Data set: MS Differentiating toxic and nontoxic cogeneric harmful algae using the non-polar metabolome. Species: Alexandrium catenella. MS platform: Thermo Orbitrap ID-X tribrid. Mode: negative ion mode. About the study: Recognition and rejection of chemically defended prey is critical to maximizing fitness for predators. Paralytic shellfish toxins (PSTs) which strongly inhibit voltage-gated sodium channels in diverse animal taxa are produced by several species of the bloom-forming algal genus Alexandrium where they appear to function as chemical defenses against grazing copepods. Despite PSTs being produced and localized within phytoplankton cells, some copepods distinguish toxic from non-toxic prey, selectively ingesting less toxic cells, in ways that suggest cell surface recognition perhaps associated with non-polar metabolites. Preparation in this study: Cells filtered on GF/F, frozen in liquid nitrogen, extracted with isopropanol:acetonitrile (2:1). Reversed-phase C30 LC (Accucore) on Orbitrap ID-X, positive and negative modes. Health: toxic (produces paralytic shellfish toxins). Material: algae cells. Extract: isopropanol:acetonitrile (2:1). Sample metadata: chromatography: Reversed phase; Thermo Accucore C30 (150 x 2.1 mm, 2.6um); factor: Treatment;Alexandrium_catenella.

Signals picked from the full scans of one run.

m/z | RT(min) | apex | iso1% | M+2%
158.975 | 3.18 | 6.0e5 | - | -
817.511 | 3.19 | 7.4e6 | 49 | 14
877.216 | 3.20 | 5.4e5 | 63 | 50
1043.601 | 3.21 | 8.5e5 | 61 | 17
765.480 | 3.21 | 7.2e5 | 72 | 18
1788.193 | 3.23 | 1.4e6 | 114 | 88
916.594 | 3.24 | 5.7e7 | 64 | 21
931.564 | 3.24 | 1.7e6 | 53 | 17
984.583 | 3.24 | 6.8e5 | 57 | 19
618.477 | 3.25 | 1.0e7 | 39 | 6
1688.161 | 3.27 | 1.3e6 | 126 | 67
644.474 | 3.28 | 5.8e5 | 34 | -
816.563 | 3.30 | 1.2e8 | 53 | 15
1588.129 | 3.30 | 5.3e6 | 99 | 56
867.527 | 3.30 | 6.3e5 | 48 | 19
806.536 | 3.30 | 6.2e5 | 60 | 36
716.532 | 3.31 | 9.2e5 | 35 | 8
789.483 | 3.33 | 2.2e6 | 37 | 10
839.498 | 3.33 | 8.4e5 | 45 | -
884.551 | 3.33 | 8.1e5 | 51 | 21
680.511 | 3.34 | 3.4e6 | 44 | 9
922.561 | 3.34 | 1.1e6 | 63 | 18
649.479 | 3.35 | 6.3e5 | 35 | -
717.471 | 3.35 | 5.1e5 | 38 | -
748.498 | 3.36 | 5.7e5 | 50 | -
667.479 | 3.37 | 1.2e6 | 44 | 9
955.564 | 3.37 | 7.7e5 | 71 | 21
863.564 | 3.38 | 2.1e6 | 51 | 13
815.499 | 3.38 | 6.2e5 | 52 | -
981.580 | 3.39 | 1.1e6 | 60 | 21
787.500 | 3.40 | 1.1e7 | 49 | 12
918.610 | 3.40 | 4.8e5 | 69 | 23
431.378 | 3.41 | 1.8e6 | 32 | 32
555.383 | 3.41 | 1.1e6 | 30 | -
827.786 | 3.41 | 5.8e5 | 58 | 29
441.406 | 3.42 | 1.7e7 | 28 | 4
881.548 | 3.42 | 5.1e6 | 44 | 14
837.814 | 3.42 | 2.6e6 | 57 | 15
158.975 | 3.42 | 2.5e6 | 3 | 3
834.595 | 3.43 | 1.9e6 | 47 | 13
509.395 | 3.43 | 5.9e5 | 27 | -
1283.701 | 3.43 | 5.6e5 | 79 | 27
664.516 | 3.43 | 1.3e6 | 39 | 9
818.579 | 3.44 | 1.2e6 | 50 | 14
893.542 | 3.45 | 1.7e6 | 57 | 17
1015.529 | 3.47 | 4.8e5 | 65 | 29
769.494 | 3.48 | 5.7e5 | - | -
765.483 | 3.49 | 2.4e8 | 43 | 11
768.481 | 3.49 | 3.9e6 | 23 | 4
1531.974 | 3.49 | 3.6e6 | 88 | 41
813.481 | 3.49 | 5.2e5 | - | -
1632.006 | 3.50 | 1.4e6 | 92 | 73
1403.972 | 3.50 | 6.7e5 | 100 | 31
865.514 | 3.51 | 5.5e7 | 54 | 15
748.514 | 3.51 | 5.5e5 | 46 | -
793.511 | 3.52 | 2.3e6 | 42 | 12
833.471 | 3.52 | 8.5e5 | 46 | -
999.498 | 3.53 | 6.7e5 | 58 | 15
717.495 | 3.53 | 6.5e5 | 45 | 12
874.605 | 3.53 | 6.3e5 | 62 | 18
848.520 | 3.53 | 5.4e5 | 52 | -
646.490 | 3.54 | 2.4e6 | 36 | 9
791.499 | 3.54 | 4.5e6 | 46 | -
794.506 | 3.54 | 7.0e5 | 39 | 10
957.580 | 3.54 | 5.5e5 | 55 | 18
743.511 | 3.54 | 5.5e5 | 65 | -
830.579 | 3.54 | 5.3e5 | 57 | 17
805.559 | 3.55 | 1.3e6 | 53 | 12
1121.649 | 3.56 | 6.2e6 | 58 | 22
904.615 | 3.57 | 3.2e7 | 60 | 19
637.479 | 3.58 | 2.8e6 | 35 | 8
951.235 | 3.59 | 7.2e5 | 66 | 45
774.574 | 3.60 | 1.0e7 | 48 | 12
818.579 | 3.62 | 1.3e6 | 54 | 15
881.519 | 3.63 | 1.1e7 | 51 | 15
769.511 | 3.63 | 3.8e6 | 46 | 11
865.580 | 3.63 | 1.4e6 | 60 | 13
983.503 | 3.64 | 1.3e6 | 73 | 24
864.546 | 3.64 | 5.1e5 | 55 | 16
796.558 | 3.65 | 7.9e6 | 46 | 13
800.589 | 3.65 | 1.2e6 | 49 | 16
491.342 | 3.66 | 6.8e6 | 20 | 10
1259.702 | 3.66 | 9.5e5 | 71 | 30
537.348 | 3.66 | 7.5e5 | 22 | 12
1017.577 | 3.66 | 6.8e5 | 67 | 21
492.342 | 3.66 | 5.9e5 | 28 | 28
794.579 | 3.67 | 1.0e6 | 45 | 15
867.530 | 3.67 | 1.0e6 | 44 | -
849.585 | 3.67 | 5.1e5 | 51 | 30
931.523 | 3.69 | 1.1e6 | 60 | 17
983.595 | 3.69 | 7.3e5 | 60 | 18
747.465 | 3.71 | 5.1e5 | 53 | 12
158.975 | 3.72 | 9.6e5 | - | -
819.574 | 3.72 | 7.1e5 | 58 | 14
1171.664 | 3.73 | 1.7e6 | 71 | 26
791.499 | 3.74 | 1.9e6 | 43 | -
1013.514 | 3.74 | 7.8e5 | 76 | 25
744.491 | 3.75 | 1.0e6 | 41 | 11
793.511 | 3.75 | 8.5e5 | 57 | 15
816.519 | 3.75 | 5.5e5 | 60 | -
967.508 | 3.76 | 1.0e6 | 69 | 22
651.495 | 3.77 | 1.3e7 | 41 | 9
819.527 | 3.77 | 2.2e6 | 51 | 13
687.472 | 3.77 | 1.3e6 | 36 | 28
765.488 | 3.77 | 7.3e5 | 42 | 10
751.421 | 3.77 | 6.6e5 | 43 | -
811.479 | 3.77 | 5.1e5 | 39 | -
1027.583 | 3.77 | 5.0e5 | 58 | -
959.595 | 3.78 | 1.1e7 | 59 | 17
680.511 | 3.78 | 1.4e6 | 47 | 13
807.575 | 3.79 | 7.0e5 | 45 | -
844.595 | 3.83 | 1.3e8 | 55 | 16
834.567 | 3.83 | 6.1e5 | 49 | 27
1644.193 | 3.84 | 5.9e6 | 112 | 64
846.529 | 3.86 | 5.8e5 | 45 | 14
719.487 | 3.87 | 1.5e6 | 38 | 8
744.563 | 3.87 | 1.2e6 | 51 | 14
745.503 | 3.88 | 3.3e6 | 45 | 11
912.582 | 3.90 | 9.3e5 | 50 | 18
870.610 | 3.91 | 1.3e6 | 56 | 17
972.627 | 3.91 | 1.1e6 | 60 | 17
983.503 | 3.91 | 7.5e5 | 76 | 17
585.328 | 3.91 | 5.2e5 | 25 | 17
743.487 | 3.92 | 9.2e6 | 45 | 10
550.449 | 3.93 | 1.3e6 | 37 | 8
762.529 | 3.94 | 2.2e6 | 41 | 11
697.501 | 3.95 | 1.2e6 | 41 | 10
815.532 | 3.96 | 1.9e7 | 54 | 15
1009.611 | 3.96 | 3.2e6 | 62 | 20
883.519 | 3.96 | 6.3e5 | 46 | 16
771.526 | 3.96 | 5.4e5 | 54 | -
850.560 | 3.97 | 5.4e5 | 56 | 13
967.508 | 3.98 | 1.7e6 | 79 | 19
796.558 | 3.99 | 1.6e6 | 49 | 11
876.576 | 3.99 | 6.9e5 | 53 | 15
715.500 | 3.99 | 6.7e5 | 34 | 30
821.542 | 4.00 | 4.1e6 | 51 | 14
893.877 | 4.00 | 2.4e6 | 60 | 18
583.414 | 4.00 | 1.4e6 | 31 | 6
469.438 | 4.01 | 1.4e7 | 30 | 5
459.409 | 4.01 | 1.1e6 | 26 | 28
501.396 | 4.01 | 6.9e5 | 33 | -
909.580 | 4.01 | 6.0e5 | 53 | 20
841.547 | 4.02 | 1.3e6 | 62 | 19
985.519 | 4.02 | 5.9e5 | 66 | 22
158.975 | 4.03 | 1.8e6 | 3 | 3
846.610 | 4.03 | 1.5e6 | 51 | 17
537.426 | 4.03 | 6.0e5 | 30 | -
771.527 | 4.03 | 8.3e5 | - | -
850.536 | 4.03 | 7.0e5 | 48 | 12
821.590 | 4.04 | 2.4e6 | 53 | 12
1025.254 | 4.04 | 5.1e5 | 84 | 63
807.574 | 4.05 | 1.5e6 | 43 | 14
935.595 | 4.05 | 7.4e5 | 53 | 16
798.574 | 4.05 | 4.9e5 | 44 | 13
741.516 | 4.06 | 1.2e6 | 43 | 13
876.551 | 4.08 | 1.0e6 | 52 | -
793.514 | 4.10 | 4.3e7 | 48 | 12
861.502 | 4.10 | 1.1e6 | 44 | 11
955.508 | 4.11 | 1.0e6 | 68 | 18
632.489 | 4.12 | 6.4e6 | 38 | 8
902.567 | 4.12 | 1.6e6 | 47 | 14
653.511 | 4.12 | 1.4e6 | 46 | 8
971.503 | 4.12 | 8.1e5 | 60 | 16
197.808 | 4.12 | 7.8e5 | - | -
586.484 | 4.12 | 7.3e5 | 31 | -
622.460 | 4.12 | 6.1e5 | 42 | 39
195.811 | 4.12 | 5.5e5 | - | -
767.532 | 4.12 | 5.4e5 | 44 | -
170.833 | 4.12 | 4.8e5 | - | -
824.552 | 4.13 | 3.9e6 | 59 | 15
821.542 | 4.14 | 2.0e6 | - | -
1034.525 | 4.14 | 8.6e5 | 77 | 23
564.463 | 4.15 | 2.9e6 | 40 | 6
819.530 | 4.15 | 3.4e6 | 50 | 2
889.549 | 4.15 | 6.8e5 | 63 | 23
822.538 | 4.16 | 1.0e7 | 50 | -
845.545 | 4.16 | 1.2e6 | 49 | -
711.516 | 4.18 | 3.2e6 | 41 | 9
701.488 | 4.18 | 7.4e5 | 46 | 36
788.524 | 4.18 | 6.5e5 | 54 | 14
825.494 | 4.19 | 1.3e6 | 45 | 13
779.504 | 4.20 | 2.3e6 | 39 | 11
932.647 | 4.20 | 1.4e6 | 56 | 20
469.438 | 4.20 | 7.0e5 | 37 | -
802.605 | 4.21 | 1.8e6 | 48 | 12
870.610 | 4.21 | 6.8e5 | 65 | 20
847.558 | 4.21 | 6.6e5 | 54 | 14
810.574 | 4.22 | 5.9e6 | 46 | 14
838.569 | 4.22 | 7.8e5 | 47 | 17
878.561 | 4.22 | 7.0e5 | 48 | 14
745.503 | 4.23 | 2.1e6 | 44 | 10
797.542 | 4.27 | 6.6e6 | 48 | 13
865.530 | 4.27 | 9.1e5 | 49 | 13
552.465 | 4.29 | 1.8e6 | 33 | 6
1287.733 | 4.29 | 1.4e6 | 60 | 29
646.505 | 4.30 | 4.2e6 | 43 | 8
854.564 | 4.30 | 3.2e6 | 51 | 14
714.493 | 4.30 | 2.1e6 | 46 | 8
636.476 | 4.31 | 6.2e5 | 43 | 29
760.483 | 4.32 | 1.4e6 | 50 | 11
890.567 | 4.34 | 5.9e5 | 41 | 10
823.558 | 4.34 | 4.7e5 | 37 | -
793.468 | 4.35 | 6.2e5 | 55 | 12
679.490 | 4.36 | 9.5e5 | 47 | 11
747.478 | 4.36 | 4.9e5 | - | -
781.547 | 4.39 | 9.6e5 | 46 | 14
801.512 | 4.39 | 6.9e5 | 58 | 15
578.479 | 4.40 | 6.9e5 | 38 | 7
553.494 | 4.40 | 4.8e5 | 28 | -
702.492 | 4.41 | 5.5e6 | 42 | 9
651.465 | 4.41 | 1.4e6 | 40 | 10
721.502 | 4.41 | 4.9e5 | 30 | -
634.505 | 4.42 | 2.7e7 | 43 | 9
588.499 | 4.42 | 2.8e6 | 39 | 8
750.488 | 4.42 | 5.5e5 | 19 | -
748.482 | 4.45 | 5.8e6 | 49 | -
847.558 | 4.45 | 1.8e6 | 54 | 16
985.519 | 4.45 | 5.4e5 | 74 | 22
847.444 | 4.48 | 7.5e5 | 43 | -
1337.026 | 4.48 | 6.3e5 | 89 | 46
624.476 | 4.49 | 1.8e7 | 39 | 31
773.534 | 4.49 | 1.8e7 | 46 | 11
747.518 | 4.49 | 8.3e6 | 43 | 9
651.495 | 4.49 | 3.6e6 | 38 | 7
873.459 | 4.49 | 1.5e6 | 45 | 14
1363.042 | 4.49 | 1.3e6 | 90 | 35
1125.680 | 4.49 | 7.4e5 | 73 | 26
841.521 | 4.49 | 6.0e5 | 63 | -
769.547 | 4.49 | 5.3e5 | 48 | 13
873.574 | 4.51 | 1.6e6 | 54 | 14
158.975 | 4.52 | 1.6e6 | - | -
872.626 | 4.54 | 9.2e6 | 56 | 16
940.614 | 4.54 | 5.8e5 | 58 | 25
566.478 | 4.55 | 4.5e6 | 36 | 7
875.553 | 4.55 | 5.8e5 | 53 | 19
772.595 | 4.56 | 1.5e6 | 47 | 13
747.527 | 4.56 | 1.2e6 | 43 | 10
701.480 | 4.56 | 1.0e6 | 40 | 9
713.532 | 4.56 | 6.6e5 | 45 | 10
1099.273 | 4.56 | 6.5e5 | 92 | 77
773.542 | 4.60 | 2.2e7 | 46 | 12
693.506 | 4.60 | 2.9e6 | 40 | 8
841.530 | 4.60 | 1.7e6 | 52 | 13
800.590 | 4.60 | 5.9e5 | 44 | 12
647.500 | 4.60 | 5.0e5 | 47 | 11
763.514 | 4.61 | 8.3e5 | 49 | 39
622.505 | 4.61 | 6.5e5 | 42 | -
887.520 | 4.61 | 4.8e5 | 60 | 20
807.483 | 4.62 | 7.1e5 | 50 | 13
1110.645 | 4.63 | 3.7e6 | 65 | 28
799.558 | 4.65 | 1.4e6 | 48 | 13
824.553 | 4.65 | 7.1e5 | 49 | -
833.579 | 4.65 | 5.4e5 | 56 | 17
762.498 | 4.70 | 7.6e6 | 49 | 11
1052.639 | 4.70 | 2.9e6 | 66 | 24
648.521 | 4.71 | 6.4e7 | 43 | 9
602.515 | 4.71 | 5.9e6 | 42 | 8
1252.044 | 4.71 | 2.3e6 | 80 | 41
665.511 | 4.71 | 1.3e6 | 40 | 9
743.532 | 4.71 | 1.3e6 | 43 | 23
638.492 | 4.72 | 5.2e6 | 43 | 31
1214.025 | 4.72 | 5.1e5 | 74 | 32
716.508 | 4.73 | 8.2e6 | 44 | 9
674.517 | 4.73 | 5.4e5 | 54 | 34
601.449 | 4.74 | 1.7e6 | 33 | 6
769.547 | 4.76 | 1.1e6 | 51 | 12
761.534 | 4.76 | 5.1e5 | 38 | -
497.470 | 4.76 | 1.5e7 | 33 | 5
949.940 | 4.76 | 2.8e6 | 60 | 19
611.446 | 4.76 | 1.2e6 | 37 | -
487.441 | 4.77 | 6.7e5 | 31 | 31
565.456 | 4.78 | 9.9e5 | 33 | 5
1007.612 | 4.78 | 9.8e5 | 64 | 21
1010.694 | 4.79 | 4.2e6 | 64 | 20
795.563 | 4.79 | 5.5e5 | 55 | -
787.550 | 4.80 | 9.3e5 | 42 | 13
523.486 | 4.85 | 1.7e6 | 37 | 5
991.631 | 4.94 | 1.1e6 | 70 | 26
624.521 | 4.94 | 6.1e5 | 43 | -
158.975 | 4.95 | 3.1e6 | 4 | 3
810.276 | 4.95 | 5.2e5 | 39 | 6
813.573 | 4.97 | 4.3e6 | 50 | 13
783.563 | 5.06 | 2.5e6 | 47 | 11
809.579 | 5.11 | 1.2e6 | 52 | 16
649.454 | 5.12 | 8.4e5 | 32 | 14
1173.292 | 5.13 | 4.8e5 | 100 | 81
1012.710 | 5.18 | 7.1e5 | 61 | 21
649.513 | 5.22 | 5.5e5 | 46 | 14
581.526 | 5.25 | 6.6e6 | 38 | 6
1018.661 | 5.25 | 9.8e5 | 69 | 23
950.673 | 5.26 | 2.4e7 | 62 | 20
679.496 | 5.26 | 2.9e6 | 35 | 9
665.500 | 5.26 | 7.4e5 | 40 | 11
678.500 | 5.26 | 7.2e5 | - | -
775.550 | 5.27 | 1.6e6 | 47 | 12
826.569 | 5.27 | 5.4e5 | 48 | -
953.528 | 5.29 | 4.8e7 | 76 | 29
747.484 | 5.30 | 4.9e5 | 42 | 10
1862.060 | 5.32 | 3.6e6 | 154 | -
1067.507 | 5.33 | 2.0e6 | 82 | 30
1021.517 | 5.34 | 3.6e6 | 72 | 25
608.526 | 5.37 | 7.8e5 | 44 | 8
1878.055 | 5.39 | 7.7e5 | 154 | -
797.500 | 5.39 | 6.5e5 | 54 | 11
729.512 | 5.39 | 1.5e6 | 48 | -
799.483 | 5.39 | 5.8e5 | 50 | 19
1037.511 | 5.41 | 2.1e6 | 73 | 23
1894.049 | 5.42 | 3.2e6 | 147 | -
1610.032 | 5.42 | 1.2e6 | 104 | 64
1083.502 | 5.42 | 1.1e6 | 91 | 44
959.496 | 5.42 | 9.3e5 | 70 | 38
969.523 | 5.43 | 5.9e7 | 73 | 29
827.589 | 5.43 | 1.8e6 | 50 | 14
915.552 | 5.43 | 6.2e5 | 64 | 24
991.506 | 5.43 | 4.9e5 | - | -
791.545 | 5.44 | 8.9e5 | 45 | 31
801.573 | 5.45 | 1.0e7 | 48 | 13
1636.047 | 5.45 | 8.8e5 | 124 | 75
983.539 | 5.46 | 1.9e6 | 72 | 18
913.534 | 5.46 | 1.8e6 | 72 | 14
869.561 | 5.46 | 1.4e6 | 49 | 16
1291.884 | 5.46 | 6.9e5 | 87 | 42
967.545 | 5.47 | 3.4e6 | 73 | -
825.498 | 5.47 | 5.3e5 | 45 | -
951.513 | 5.50 | 3.0e6 | 74 | 18
755.528 | 5.50 | 2.4e6 | 48 | 12
754.531 | 5.50 | 6.2e5 | - | -
823.515 | 5.50 | 5.1e5 | 57 | 15
697.468 | 5.60 | 5.7e5 | 39 | -
629.480 | 5.62 | 1.3e6 | 36 | 8
953.529 | 5.63 | 6.5e5 | 74 | 27
1020.676 | 5.64 | 5.4e5 | 85 | 41
952.689 | 5.65 | 5.6e6 | 63 | 21
1006.002 | 5.65 | 6.0e5 | - | -
655.496 | 5.66 | 5.8e6 | 42 | 8
525.501 | 5.67 | 1.1e7 | 36 | 6
654.500 | 5.67 | 1.4e6 | - | -
1205.974 | 5.67 | 9.0e5 | 81 | 31
515.472 | 5.69 | 5.9e5 | - | -
1045.666 | 5.70 | 1.8e6 | 65 | 22
551.517 | 5.70 | 1.3e6 | 30 | 7
639.477 | 5.70 | 6.0e5 | 29 | -
893.508 | 5.71 | 9.7e5 | 71 | 23
1464.042 | 5.71 | 8.6e5 | 131 | 72
723.484 | 5.72 | 5.5e5 | 49 | -
815.589 | 5.74 | 7.0e5 | 47 | 16
1922.081 | 5.75 | 8.1e6 | 143 | -
973.512 | 5.75 | 7.3e5 | 70 | 46
1054.529 | 5.75 | 4.8e5 | 41 | 15
983.538 | 5.77 | 9.3e7 | 73 | 29
1097.518 | 5.78 | 4.6e6 | 90 | 33
841.605 | 5.79 | 1.1e6 | 42 | -
1051.527 | 5.80 | 6.0e6 | 70 | 23
988.710 | 5.82 | 5.1e5 | 61 | 15
610.541 | 5.82 | 4.9e5 | 39 | -
952.689 | 5.87 | 1.1e6 | 59 | 23
1018.530 | 5.89 | 3.1e6 | 76 | 20
158.975 | 5.90 | 3.3e6 | 3 | 3
827.589 | 5.90 | 5.1e5 | 59 | 15
838.307 | 5.91 | 1.1e6 | 43 | 7
909.503 | 5.95 | 9.4e5 | 70 | 24
995.576 | 6.03 | 4.9e5 | 73 | 16
693.531 | 6.09 | 5.6e5 | - | -
680.544 | 6.13 | 9.4e5 | 38 | 10
612.557 | 6.14 | 2.7e6 | 39 | 7
726.535 | 6.14 | 6.3e5 | 53 | 11
945.647 | 6.16 | 7.3e5 | 78 | 24
1431.879 | 6.18 | 5.3e5 | 89 | 55
1011.570 | 6.19 | 4.3e7 | 78 | 27
609.557 | 6.19 | 6.4e6 | 39 | 9
1079.559 | 6.19 | 4.0e6 | 83 | 23
1978.143 | 6.19 | 2.3e6 | 148 | -
1125.549 | 6.19 | 1.7e6 | 80 | 43
1396.766 | 6.20 | 7.7e5 | 75 | 36
723.535 | 6.22 | 6.0e5 | - | -
933.683 | 6.23 | 5.5e5 | 65 | -
954.705 | 6.24 | 1.0e6 | 56 | 25
1014.726 | 6.24 | 1.8e6 | 64 | 25
881.508 | 6.25 | 7.5e5 | 70 | 17
959.699 | 6.25 | 6.0e5 | 60 | 17
935.518 | 6.25 | 4.8e5 | 67 | 17
1047.682 | 6.26 | 2.8e6 | 65 | 19
928.689 | 6.29 | 3.2e6 | 58 | 18
987.490 | 6.32 | 5.0e6 | 73 | 39
1003.485 | 6.32 | 1.2e6 | 75 | 49
1055.478 | 6.32 | 5.7e5 | 68 | 39
1079.559 | 6.41 | 1.1e6 | 77 | 29
1011.570 | 6.42 | 2.1e7 | 78 | 26
1014.572 | 6.43 | 1.6e6 | 39 | 8
1316.809 | 6.43 | 9.6e5 | 71 | 33
833.652 | 6.43 | 7.3e5 | 50 | 13
1073.698 | 6.43 | 7.0e5 | 70 | -
725.499 | 6.44 | 6.5e5 | 47 | -
859.667 | 6.45 | 1.1e6 | 57 | 16
657.512 | 6.46 | 2.7e6 | 36 | 7
656.515 | 6.46 | 7.1e5 | - | -
1075.712 | 6.47 | 5.0e5 | 88 | 25
1047.715 | 6.48 | 9.7e5 | 61 | 17
751.515 | 6.48 | 6.8e5 | 48 | -
